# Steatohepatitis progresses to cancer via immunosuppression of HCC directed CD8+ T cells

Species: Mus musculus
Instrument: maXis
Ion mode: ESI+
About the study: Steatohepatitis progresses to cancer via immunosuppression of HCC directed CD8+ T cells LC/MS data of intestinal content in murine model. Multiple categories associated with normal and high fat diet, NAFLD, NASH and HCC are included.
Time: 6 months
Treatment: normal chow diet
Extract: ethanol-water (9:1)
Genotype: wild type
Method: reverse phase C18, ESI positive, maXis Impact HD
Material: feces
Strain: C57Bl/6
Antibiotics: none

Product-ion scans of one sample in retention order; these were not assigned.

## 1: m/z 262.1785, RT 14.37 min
data = [
    (127.9594, 9.52),
    (134.1040, 9.09),
    (174.1004, 13.85),
    (175.1054, 11.25),
    (189.0865, 17.32),
    (206.8963, 7.79),
    (212.0163, 9.52),
    (220.1003, 10.82),
    (240.9767, 8.23),
    (262.1746, 100.00)
]

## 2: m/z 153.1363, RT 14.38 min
data = [
    (112.0834, 2.23),
    (123.0772, 6.68),
    (125.1023, 3.34),
    (126.0880, 6.12),
    (136.9271, 5.01),
    (137.0970, 5.19),
    (138.1099, 5.94),
    (153.1365, 100.00)
]

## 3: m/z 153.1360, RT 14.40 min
data = [
    (152.0711, 3.59),
    (152.1173, 14.25),
    (153.0609, 2.77),
    (153.1121, 10.38),
    (153.1370, 100.00)
]

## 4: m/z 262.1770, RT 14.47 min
data = [
    (90.9723, 8.29),
    (133.0620, 8.01),
    (148.1133, 8.01),
    (159.0729, 6.63),
    (160.0827, 8.56),
    (177.1158, 8.84),
    (206.1141, 6.35),
    (219.0639, 6.08),
    (238.8784, 6.63),
    (262.1763, 100.00)
]

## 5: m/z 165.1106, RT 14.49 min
data = [
    (80.9427, 20.17),
    (96.9169, 15.79),
    (124.0706, 65.80),
    (124.0873, 100.00),
    (126.0615, 21.05),
    (129.9709, 28.95),
    (145.9534, 16.67),
    (148.0829, 10.52)
]

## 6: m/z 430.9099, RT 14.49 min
data = [
    (90.9756, 25.42),
    (158.9600, 35.18),
    (184.8883, 12.38),
    (216.9150, 9.77),
    (226.9464, 100.00),
    (252.8767, 9.12),
    (281.2023, 8.80),
    (306.9012, 9.12),
    (364.2181, 8.80),
    (367.1584, 14.00)
]

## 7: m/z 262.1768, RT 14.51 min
data = [
    (122.0528, 5.45),
    (151.1204, 6.16),
    (160.0696, 6.63),
    (161.0967, 14.70),
    (174.0640, 5.21),
    (178.1308, 5.92),
    (182.9995, 5.92),
    (222.1080, 7.58),
    (246.0470, 6.63),
    (262.1794, 100.00)
]

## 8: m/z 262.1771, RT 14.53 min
data = [
    (148.0312, 7.50),
    (158.9666, 6.95),
    (161.0833, 6.67),
    (164.1064, 5.00),
    (222.1398, 5.00),
    (262.1776, 100.00)
]

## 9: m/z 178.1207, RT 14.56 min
data = [
    (80.9468, 4.82),
    (91.0523, 6.58),
    (119.0432, 14.26),
    (120.0767, 4.39),
    (123.0865, 6.80),
    (136.0710, 3.73),
    (136.1008, 7.46),
    (138.1023, 6.58),
    (178.1191, 100.00)
]

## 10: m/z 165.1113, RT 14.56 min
data = [
    (123.0836, 6.01),
    (124.0837, 17.49),
    (125.0818, 10.97),
    (137.0684, 6.27),
    (147.0875, 21.15),
    (148.0902, 19.32),
    (149.0865, 11.22),
    (165.1080, 100.00)
]

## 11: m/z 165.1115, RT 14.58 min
data = [
    (82.0666, 11.87),
    (107.0619, 6.48),
    (123.0529, 12.23),
    (123.0875, 7.92),
    (124.0852, 15.47),
    (125.0861, 20.14),
    (125.1054, 7.20),
    (142.9700, 8.28),
    (149.0717, 10.07),
    (165.1087, 100.00)
]

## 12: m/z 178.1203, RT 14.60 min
data = [
    (98.0913, 4.95),
    (119.0479, 6.15),
    (120.0551, 5.35),
    (136.0953, 2.54),
    (137.0822, 2.54),
    (138.0892, 3.48),
    (150.0510, 4.81),
    (160.0809, 3.21),
    (161.1075, 3.07),
    (178.1200, 100.00)
]

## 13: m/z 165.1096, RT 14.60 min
data = [
    (81.0384, 6.51),
    (124.0681, 6.99),
    (124.0857, 22.89),
    (125.0818, 10.12),
    (145.9501, 4.34),
    (146.9550, 4.82),
    (147.0912, 5.06),
    (148.0834, 32.30),
    (149.0810, 10.60),
    (165.1118, 100.00)
]

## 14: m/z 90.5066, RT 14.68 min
data = [
    (78.9994, 13.77),
    (88.0054, 100.00),
    (89.0011, 17.70)
]

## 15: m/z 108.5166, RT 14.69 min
data = [
    (79.9368, 17.93),
    (87.0054, 100.00),
    (88.0045, 22.07),
    (89.0101, 15.17),
    (95.0134, 25.51),
    (95.9273, 7.59),
    (96.0119, 11.04),
    (97.0085, 52.39),
    (98.0127, 54.49)
]

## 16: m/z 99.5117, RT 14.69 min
data = [
    (74.9979, 4.87),
    (79.9989, 4.37),
    (83.9960, 18.65),
    (88.0045, 55.96),
    (89.0017, 17.31),
    (90.0004, 4.87),
    (91.0071, 15.62),
    (93.0020, 6.72),
    (97.0095, 100.00),
    (98.0072, 17.31)
]

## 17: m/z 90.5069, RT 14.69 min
data = [
    (77.9987, 8.64),
    (78.9983, 23.03),
    (82.9971, 3.36),
    (83.9976, 3.26),
    (87.0033, 59.77),
    (87.9220, 3.26),
    (87.9794, 6.05),
    (88.0037, 100.00),
    (88.9996, 15.73)
]

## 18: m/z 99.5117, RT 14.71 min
data = [
    (74.9389, 4.44),
    (79.0008, 6.26),
    (87.0035, 36.77),
    (88.0038, 79.20),
    (89.0007, 9.59),
    (90.9460, 7.07),
    (92.9494, 6.97),
    (96.0099, 13.94),
    (97.0090, 100.00),
    (98.0061, 36.35)
]

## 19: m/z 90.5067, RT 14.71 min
data = [
    (77.9981, 20.65),
    (78.9999, 26.03),
    (82.9956, 5.96),
    (83.9991, 3.35),
    (87.0039, 100.00),
    (88.0037, 63.33),
    (89.0014, 9.95)
]

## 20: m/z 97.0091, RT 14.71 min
data = [
    (77.9973, 40.58),
    (86.0055, 36.23),
    (87.0043, 100.00),
    (88.0003, 26.81),
    (90.9448, 31.15),
    (95.0143, 26.81),
    (97.0076, 42.75)
]

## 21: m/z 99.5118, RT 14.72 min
data = [
    (77.9958, 6.34),
    (78.9991, 10.02),
    (87.0044, 87.21),
    (87.1061, 3.78),
    (88.0041, 58.50),
    (89.0022, 17.08),
    (96.0094, 62.99),
    (96.1059, 4.81),
    (97.0091, 100.00),
    (98.0080, 25.46)
]

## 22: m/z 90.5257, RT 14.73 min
data = [
    (77.9994, 9.53),
    (87.0038, 100.00),
    (88.0045, 15.80),
    (88.0235, 6.87)
]

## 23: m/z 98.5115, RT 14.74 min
data = [
    (77.9988, 13.88),
    (78.9996, 8.94),
    (83.0721, 4.94),
    (86.0045, 7.76),
    (87.0036, 100.00),
    (88.0046, 26.95),
    (89.0028, 6.71),
    (90.9455, 10.24),
    (96.0086, 62.26),
    (97.0087, 44.48)
]

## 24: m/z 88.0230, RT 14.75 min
data = [
    (77.0011, 41.75),
    (77.9978, 96.84),
    (82.9965, 27.57),
    (86.0064, 100.00)
]

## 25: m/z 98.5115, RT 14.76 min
data = [
    (77.9980, 16.21),
    (86.0060, 11.02),
    (87.0036, 100.00),
    (88.0049, 17.15),
    (88.9996, 6.92),
    (92.0443, 3.31),
    (95.0120, 7.24),
    (96.0091, 80.08),
    (97.0078, 22.90)
]

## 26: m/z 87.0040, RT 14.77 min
data = [
    (75.0084, 56.11),
    (76.9955, 100.00),
    (81.9969, 75.63),
    (82.9809, 43.89),
    (84.0102, 87.79)
]

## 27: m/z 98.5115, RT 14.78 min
data = [
    (77.9995, 14.49),
    (82.9956, 3.94),
    (86.0050, 8.58),
    (87.0042, 100.00),
    (88.0039, 18.29),
    (90.9475, 9.63),
    (96.0094, 52.54),
    (97.0078, 13.15)
]

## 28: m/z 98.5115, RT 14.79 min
data = [
    (77.9993, 13.17),
    (79.9974, 3.37),
    (86.0067, 11.30),
    (87.0046, 100.00),
    (88.0056, 12.43),
    (90.0076, 3.74),
    (90.9485, 6.88),
    (95.0106, 9.81),
    (96.0086, 66.85),
    (97.0079, 12.13)
]

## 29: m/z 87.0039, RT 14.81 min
data = [
    (77.0043, 81.10),
    (84.0152, 89.16),
    (85.0093, 100.00),
    (87.0044, 62.15)
]

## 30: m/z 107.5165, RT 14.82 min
data = [
    (75.0099, 37.50),
    (77.0034, 12.50),
    (77.9984, 12.50),
    (84.9977, 15.97),
    (86.0064, 100.00),
    (86.0399, 11.80),
    (90.9525, 13.20),
    (93.0206, 52.78),
    (95.0098, 17.71),
    (98.0151, 16.32)
]

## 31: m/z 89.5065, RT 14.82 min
data = [
    (77.9990, 13.27),
    (86.0058, 7.91),
    (87.0040, 100.00)
]

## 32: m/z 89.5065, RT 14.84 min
data = [
    (77.9992, 13.44),
    (86.0061, 11.25),
    (87.0039, 100.00)
]

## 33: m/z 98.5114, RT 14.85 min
data = [
    (77.9988, 11.40),
    (87.0041, 100.00),
    (88.0051, 7.21),
    (90.9471, 5.64),
    (96.0089, 57.71),
    (97.0086, 6.94)
]

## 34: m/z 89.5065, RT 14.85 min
data = [
    (77.9991, 9.95),
    (86.0060, 6.88),
    (87.0037, 100.00)
]

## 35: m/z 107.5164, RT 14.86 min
data = [
    (77.0010, 32.93),
    (86.0059, 100.00),
    (88.0547, 10.36),
    (93.0192, 54.25),
    (93.0635, 10.67),
    (95.0110, 61.28),
    (96.0056, 22.86),
    (97.9500, 19.81),
    (104.0149, 19.20),
    (105.0277, 17.38)
]

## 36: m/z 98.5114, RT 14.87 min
data = [
    (77.9986, 23.23),
    (82.9965, 3.82),
    (86.0067, 7.60),
    (87.0036, 100.00),
    (90.9473, 8.03),
    (96.0090, 69.34),
    (97.0101, 4.73)
]

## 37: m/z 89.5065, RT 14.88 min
data = [
    (77.9991, 14.71),
    (86.0066, 7.70),
    (87.0038, 100.00)
]

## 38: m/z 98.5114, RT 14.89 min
data = [
    (77.9987, 8.67),
    (86.0065, 8.20),
    (87.0039, 100.00),
    (88.0040, 4.29),
    (90.9477, 11.69),
    (96.0083, 65.14),
    (97.0093, 4.81)
]

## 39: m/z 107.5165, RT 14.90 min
data = [
    (76.0016, 9.63),
    (77.0026, 13.60),
    (81.9961, 10.20),
    (86.0068, 100.00),
    (87.0035, 7.65),
    (93.0212, 31.45),
    (95.0111, 19.54),
    (95.0298, 8.50),
    (97.9303, 6.52),
    (105.0128, 12.46)
]

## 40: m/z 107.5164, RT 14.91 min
data = [
    (77.0052, 17.04),
    (84.0052, 15.91),
    (85.0213, 10.99),
    (86.0073, 74.61),
    (87.0057, 23.11),
    (93.0209, 100.00),
    (95.0107, 58.69),
    (96.0099, 12.12),
    (97.9567, 21.22),
    (99.0097, 18.95)
]

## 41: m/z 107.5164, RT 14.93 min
data = [
    (76.9888, 16.35),
    (86.0060, 100.00),
    (87.0034, 29.32),
    (88.9495, 10.10),
    (93.0171, 73.10),
    (95.0100, 53.37),
    (97.9497, 9.61),
    (98.0159, 17.79),
    (98.9655, 11.54),
    (104.0066, 12.98)
]

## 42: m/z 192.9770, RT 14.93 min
data = [
    (116.9621, 9.14),
    (135.0409, 8.97),
    (146.9666, 12.18),
    (148.9899, 31.25),
    (150.9683, 10.89),
    (153.9785, 19.87),
    (164.9820, 100.00),
    (170.9742, 8.33),
    (171.9871, 16.19),
    (192.9775, 94.73)
]

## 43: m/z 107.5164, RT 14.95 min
data = [
    (75.0090, 10.58),
    (77.0028, 36.21),
    (77.9966, 10.25),
    (84.0136, 12.50),
    (86.0055, 100.00),
    (87.0025, 19.23),
    (93.0205, 56.10),
    (95.0109, 42.94),
    (98.0127, 10.89),
    (102.0217, 12.50)
]

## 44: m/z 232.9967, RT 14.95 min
data = [
    (148.9865, 15.75),
    (149.9897, 11.35),
    (156.9711, 15.38),
    (164.9852, 41.38),
    (174.9740, 13.18),
    (186.9409, 12.82),
    (187.9930, 12.45),
    (192.9762, 100.00),
    (209.0014, 16.48),
    (210.9659, 14.65)
]

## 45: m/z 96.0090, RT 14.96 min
data = [
    (77.9996, 10.92),
    (86.0065, 12.46),
    (87.0040, 100.00),
    (96.0090, 33.86)
]

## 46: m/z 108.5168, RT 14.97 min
data = [
    (77.9990, 16.04),
    (82.9963, 3.45),
    (86.0065, 11.33),
    (87.0043, 100.00),
    (88.0047, 4.27),
    (90.9469, 7.92),
    (95.0113, 3.38),
    (96.0090, 35.91),
    (97.0088, 4.65),
    (99.9474, 20.70)
]

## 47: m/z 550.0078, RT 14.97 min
data = [
    (115.9590, 13.90),
    (133.9701, 17.99),
    (526.5151, 7.43),
    (526.9935, 100.00),
    (527.4978, 25.32),
    (537.5101, 8.40),
    (538.5016, 97.22),
    (539.0011, 23.60),
    (539.4943, 8.94),
    (540.5057, 8.73)
]

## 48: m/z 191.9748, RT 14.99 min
data = [
    (130.9989, 17.69),
    (132.9551, 17.21),
    (142.9548, 15.10),
    (146.9746, 41.99),
    (148.9887, 55.18),
    (164.9818, 100.00),
    (165.9840, 19.34),
    (167.9774, 15.56),
    (171.9885, 30.66),
    (174.9751, 21.70)
]

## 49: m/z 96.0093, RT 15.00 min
data = [
    (77.9991, 11.58),
    (82.9965, 4.99),
    (86.0065, 17.04),
    (87.0043, 100.00),
    (90.9464, 4.56),
    (96.0090, 51.56)
]

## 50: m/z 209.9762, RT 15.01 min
data = [
    (84.9575, 100.00),
    (125.9828, 55.52),
    (140.9536, 31.64),
    (143.9941, 65.14),
    (147.9854, 21.56),
    (148.9691, 29.35),
    (184.9928, 30.74),
    (187.9294, 16.52),
    (189.9690, 26.15),
    (207.9800, 23.85)
]

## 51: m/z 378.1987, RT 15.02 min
data = [
    (138.9848, 10.47),
    (146.9826, 8.78),
    (315.8076, 6.59),
    (332.8060, 7.09),
    (335.1612, 33.79),
    (336.1619, 8.78),
    (337.1810, 27.03),
    (346.3795, 6.42),
    (353.1982, 18.08),
    (355.1868, 100.00)
]

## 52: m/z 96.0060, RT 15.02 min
data = [
    (77.9989, 13.01),
    (86.0050, 9.47),
    (87.0029, 100.00),
    (90.9460, 5.44),
    (96.0077, 29.83)
]
